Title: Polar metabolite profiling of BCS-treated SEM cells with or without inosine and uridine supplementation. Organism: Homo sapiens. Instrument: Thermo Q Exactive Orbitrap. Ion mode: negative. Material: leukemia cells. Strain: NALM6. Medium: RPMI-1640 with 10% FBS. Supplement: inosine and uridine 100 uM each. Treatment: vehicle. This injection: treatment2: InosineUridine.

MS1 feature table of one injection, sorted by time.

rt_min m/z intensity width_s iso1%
13.18 389.036 3.5e4 29 -
13.20 419.047 6.5e5 18 20
13.20 715.944 1.2e5 26 -
13.20 239.020 1.1e5 12 -
13.20 635.092 8.6e4 12 -
13.20 355.052 5.9e4 25 -
13.20 386.008 5.8e4 17 -
13.20 583.060 5.0e4 17 -
13.20 183.031 4.8e4 13 -
13.20 251.470 4.8e4 13 -
13.20 130.016 4.5e4 11 -
13.20 180.031 4.3e4 105 -
13.20 234.948 4.1e4 10 -
13.20 210.034 3.5e4 20 -
13.22 533.078 8.6e4 19 -
13.22 189.956 6.8e4 20 -
13.22 546.975 6.7e4 17 -
13.22 375.057 5.1e4 21 -
13.22 365.975 3.7e4 13 -
13.24 435.078 3.2e5 36 -
13.24 151.982 1.0e5 36 -
13.24 371.975 6.8e4 30 -
13.24 495.080 5.8e4 26 -
13.24 331.844 5.5e4 23 -
13.24 131.000 5.2e4 60 -
13.24 150.003 3.1e4 10 -
13.26 275.041 1.2e6 19 13
13.26 231.948 1.1e6 24 -
13.26 233.945 4.1e5 23 -
13.26 257.030 2.7e5 25 -
13.26 321.047 2.2e5 33 -
13.26 372.971 1.8e5 119 -
13.26 433.062 1.1e5 35 -
13.26 181.015 8.7e4 57 -
13.26 480.071 5.4e4 27 -
13.26 197.980 4.6e4 45 -
13.26 346.042 4.3e4 18 -
13.26 516.947 4.2e4 17 -
13.26 281.015 3.7e4 13 -
13.28 315.036 6.3e4 18 -
13.28 538.935 4.5e4 7 -
13.28 173.047 4.0e4 29 -
13.30 367.052 5.0e5 76 -
13.30 431.047 1.1e5 24 -
13.30 197.997 7.3e4 20 -
13.30 305.015 5.4e4 17 -
13.30 245.039 5.1e4 11 -
13.30 504.930 4.9e4 29 -
13.30 185.083 3.6e4 12 -
13.32 89.024 9.4e5 12 -
13.32 232.951 8.9e4 23 -
13.32 215.020 7.3e4 82 -
13.32 258.008 4.2e4 29 -
13.32 182.994 3.6e4 22 -
13.32 178.016 3.3e4 14 -
13.34 227.021 2.8e5 20 13
13.34 396.970 1.6e5 6 -
13.34 570.998 1.1e5 41 -
13.34 398.017 8.6e4 30 -
13.34 332.034 8.5e4 63 -
13.34 436.081 6.8e4 44 -
13.34 351.057 6.3e4 47 -
13.34 365.994 4.8e4 42 -
13.34 124.018 4.2e4 36 -
13.34 159.067 4.1e4 5 -
13.34 152.982 4.1e4 34 -
13.34 394.999 3.5e4 6 -
13.36 437.057 5.8e4 30 -
13.36 171.031 4.8e4 74 -
13.36 329.015 3.8e4 16 -
13.36 322.050 3.6e4 6 -
13.36 124.005 3.4e4 19 -
13.36 398.956 3.0e4 6 -
13.38 194.047 4.8e4 39 -
13.38 477.052 3.5e4 24 -
13.40 87.009 5.9e5 181 -
13.40 291.072 9.2e4 13 -
13.40 334.998 3.8e4 56 -
13.40 140.967 2.8e4 10 -
13.42 197.010 1.8e5 24 -
13.42 153.114 1.8e5 24 -
13.44 359.026 1.9e5 14 -
13.44 145.100 4.1e4 20 -
13.44 401.057 3.8e4 28 -
13.44 126.906 3.6e4 13 -
13.44 85.004 3.2e4 61 -
13.46 273.061 1.0e5 19 -
13.46 175.034 9.8e4 115 -
13.46 269.030 4.8e4 19 -
13.46 345.047 3.3e4 20 -
13.46 456.024 3.3e4 11 -
13.46 138.003 3.0e4 11 -
13.48 393.031 9.2e4 16 -
13.48 288.950 7.4e4 38 -
13.48 314.006 4.8e4 18 -
13.48 282.993 3.8e4 7 -
13.48 184.026 3.7e4 14 -
13.48 167.995 3.0e4 14 -
13.50 331.031 5.8e5 63 -
13.50 377.036 9.0e4 22 -
